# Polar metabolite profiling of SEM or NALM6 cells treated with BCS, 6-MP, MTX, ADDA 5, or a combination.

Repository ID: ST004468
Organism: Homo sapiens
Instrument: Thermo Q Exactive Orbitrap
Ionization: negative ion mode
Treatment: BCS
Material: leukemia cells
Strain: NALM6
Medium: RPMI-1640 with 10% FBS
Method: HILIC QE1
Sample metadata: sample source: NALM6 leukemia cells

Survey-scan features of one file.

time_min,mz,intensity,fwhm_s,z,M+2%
1.89,312.291,4.1e5,8,-,-
1.91,339.201,5.7e5,11,1,-
1.92,410.002,1.2e6,13,-,-
1.92,311.169,1.2e6,4,-,-
1.92,265.148,1.1e6,4,-,-
1.94,73.017,5.3e6,8,-,-
1.94,76.988,4.8e6,8,-,-
1.97,155.993,3.5e6,6,-,-
1.97,135.030,2.5e6,8,-,-
1.97,229.976,7.3e5,4,-,-
1.97,268.983,4.1e5,7,-,-
1.97,226.034,4.0e5,9,-,-
1.99,248.080,1.2e6,11,-,-
1.99,80.965,2.6e6,8,-,-
1.99,820.572,2.5e6,6,-,-
1.99,886.555,2.5e6,14,-,-
1.99,766.542,1.8e6,6,1,-
1.99,788.547,1.6e6,14,-,-
1.99,842.557,1.0e6,6,1,-
1.99,846.587,9.7e5,6,-,-
1.99,181.992,8.6e5,6,-,-
1.99,423.035,7.1e5,6,-,-
1.99,760.516,6.8e5,5,-,-
1.99,512.992,6.5e5,6,-,-
1.99,764.526,6.3e5,6,-,-
1.99,198.004,6.1e5,39,-,-
1.99,870.588,6.1e5,6,-,-
1.99,81.046,5.7e5,8,-,-
1.99,150.015,4.1e5,6,-,-
2.02,152.989,6.0e6,8,-,-
2.02,265.029,5.9e6,5,1,4
2.02,276.988,4.2e6,5,1,11
2.02,275.980,3.8e6,6,-,-
2.02,408.981,3.7e6,7,1,30
2.02,180.013,3.6e6,6,-,-
2.02,210.041,3.4e6,10,-,-
2.02,260.993,3.4e6,6,1,8
2.02,391.025,3.4e6,8,1,53
2.02,224.003,2.8e6,4,-,-
2.02,325.185,2.8e6,3,1,-
2.02,281.249,2.5e6,5,-,-
2.02,259.985,2.4e6,6,-,-
2.02,447.135,2.4e6,5,1,-
2.02,394.007,2.1e6,6,-,-
2.02,227.202,2.1e6,4,1,-
2.02,438.992,2.0e6,6,-,-
2.02,257.982,2.0e6,6,-,-
2.02,420.034,1.8e6,7,1,-
2.02,193.008,1.8e6,8,-,-
2.02,212.002,1.7e6,6,-,-
2.02,279.160,1.7e6,8,1,-
2.02,168.966,1.6e6,5,-,-
2.02,349.978,1.6e6,10,-,-
2.02,154.981,1.6e6,11,-,-
2.02,185.969,1.5e6,5,-,-
2.02,341.061,1.5e6,6,-,-
2.02,337.013,1.4e6,5,-,-
2.02,815.030,1.4e6,5,-,-
2.02,388.061,1.4e6,7,1,-
2.02,239.129,1.3e6,4,-,-
2.02,482.255,1.3e6,4,2,-
2.02,305.019,1.3e6,3,-,-
2.02,277.181,1.2e6,4,-,-
2.02,199.170,1.2e6,6,-,-
2.02,382.998,1.2e6,6,-,-
2.02,122.991,1.1e6,8,-,-
2.02,94.114,1.1e6,5,-,-
2.02,179.017,1.1e6,5,-,-
2.02,506.979,1.1e6,8,-,-
2.02,363.978,1.1e6,7,-,-
2.02,722.514,1.0e6,6,-,-
2.02,151.981,1.0e6,8,-,-
2.02,763.561,1.0e6,5,-,-
2.02,334.002,9.9e5,3,-,-
2.02,458.970,9.9e5,8,-,-
2.02,290.991,9.9e5,7,-,-
2.02,251.096,8.8e5,3,-,-
2.02,416.948,8.7e5,6,-,-
2.02,503.974,8.6e5,7,-,-
2.02,868.571,8.6e5,6,1,-
2.02,94.113,8.3e5,5,-,-
2.02,241.218,8.3e5,9,-,-
2.02,698.008,8.2e5,7,-,-
2.02,303.233,8.0e5,7,-,-
2.02,269.249,8.0e5,3,-,-
2.02,271.228,7.9e5,8,-,-
2.02,439.112,7.8e5,5,-,-
2.02,297.153,7.5e5,13,-,-
2.02,225.010,7.4e5,4,-,-
2.02,185.155,7.3e5,6,-,-
2.02,321.001,7.1e5,6,-,-
2.02,269.213,6.6e5,4,-,-
2.02,354.102,6.2e5,8,-,-
2.02,473.074,6.0e5,7,-,-
2.02,227.166,5.7e5,3,-,-
2.02,230.994,5.6e5,5,-,-
2.02,253.218,5.6e5,6,-,-
2.02,316.011,5.4e5,7,-,-
2.02,318.998,5.3e5,10,-,-
2.02,201.982,5.1e5,14,-,-
2.02,248.582,5.0e5,8,-,-
2.02,279.233,5.0e5,7,-,-
2.02,370.007,5.0e5,6,-,-
2.02,295.155,5.0e5,8,-,-
2.02,410.997,4.9e5,8,-,-
2.02,233.057,4.7e5,11,-,-
2.02,213.186,4.7e5,6,-,-
2.02,182.028,4.7e5,5,-,-
2.02,214.000,4.6e5,6,-,-
2.02,289.980,4.6e5,7,-,-
2.02,289.024,4.5e5,6,-,-
2.02,236.105,4.4e5,7,-,-
2.02,229.986,4.4e5,4,-,-
2.02,284.260,4.3e5,5,-,-
2.04,682.013,2.6e6,5,1,-
2.04,249.150,6.0e5,4,-,-
2.04,241.181,5.3e5,3,-,-
2.04,261.967,4.2e5,13,-,-
2.04,251.483,4.1e5,8,-,-
2.05,245.972,3.3e6,11,1,-
2.05,229.959,8.8e5,5,-,-
2.07,485.993,2.8e6,6,1,-
2.07,289.998,1.1e6,6,-,-
2.07,269.140,1.0e6,5,-,-
2.07,639.900,9.4e5,5,-,-
2.07,551.957,8.2e5,5,-,-
2.07,395.001,8.0e5,6,-,-
2.07,515.992,6.2e5,5,-,-
2.07,305.993,5.3e5,6,-,-
2.07,325.166,5.0e5,7,-,-
2.07,233.972,4.6e5,13,-,-
2.07,247.171,4.6e5,6,-,-
2.13,138.002,3.1e6,6,-,-
2.13,332.072,2.8e6,4,1,-
2.13,770.056,2.7e6,5,1,-
2.13,289.102,2.0e6,4,1,-
2.13,171.139,1.8e6,11,-,-
2.13,334.033,1.7e6,5,-,-
2.13,766.542,1.5e6,5,-,-
2.13,83.025,1.3e6,14,-,-
2.13,221.082,1.2e6,4,-,-
2.13,124.023,9.8e5,5,-,-
2.13,297.100,9.4e5,5,-,-
2.13,886.555,8.5e5,5,-,-
2.13,286.066,8.0e5,6,-,-
2.13,500.279,7.9e5,8,1,-
2.13,239.060,7.4e5,10,-,-
2.13,330.056,7.3e5,4,-,-
2.13,223.029,6.2e5,4,-,-
2.13,199.134,6.1e5,5,-,-
2.13,329.126,6.1e5,4,-,-
2.13,448.308,5.6e5,4,-,-
2.13,584.358,5.2e5,6,-,-
2.13,582.343,5.1e5,3,-,-
2.13,556.326,4.7e5,11,1,-
2.13,401.111,4.6e5,11,-,-
2.13,253.145,4.6e5,8,-,-
2.13,241.145,4.2e5,9,-,-
2.15,333.092,4.9e6,5,1,4
2.15,316.040,3.6e6,5,1,4
2.15,376.062,2.4e6,5,1,-
2.15,457.054,1.5e6,5,1,7
2.15,360.030,1.2e6,5,1,-
2.15,269.105,1.0e6,5,1,-
2.15,448.083,7.9e5,8,1,-
2.15,300.045,5.3e5,10,-,-
2.15,359.172,4.5e5,5,-,-
2.15,439.057,4.3e5,4,-,-
2.15,413.065,4.0e5,6,-,-
2.15,242.052,4.6e6,5,1,3
2.15,272.051,3.9e6,4,-,-
2.15,123.015,2.4e6,11,-,-
2.15,228.161,1.4e6,3,-,-
2.15,249.089,9.6e5,5,-,-
2.15,288.045,9.3e5,5,-,-
2.15,277.083,9.0e5,5,1,-
2.15,211.098,7.6e5,10,-,-
2.15,274.066,7.6e5,4,-,-
2.23,165.041,5.8e6,6,-,-
2.23,272.051,4.7e6,5,1,11
2.23,378.023,4.4e6,6,-,-
2.23,254.052,4.2e6,5,-,-
2.23,151.010,4.2e6,6,-,-
2.23,197.996,3.9e6,5,-,-
2.23,228.161,3.5e6,4,-,-
2.23,129.092,3.3e6,6,-,-
2.23,362.046,3.1e6,5,1,-
2.23,284.050,3.1e6,5,1,-
2.23,171.103,2.6e6,6,-,-
2.23,150.002,2.6e6,6,-,-
2.23,318.056,2.1e6,4,1,-
2.23,366.023,1.8e6,5,1,-
2.23,527.034,1.8e6,5,1,-
2.23,254.023,1.7e6,5,-,-
2.23,526.166,1.7e6,5,1,-
2.23,212.075,1.6e6,11,-,-
2.23,409.047,1.6e6,8,1,-
2.23,239.546,1.6e6,5,-,-
2.23,288.045,1.5e6,5,1,-
2.23,393.982,1.5e6,5,1,-
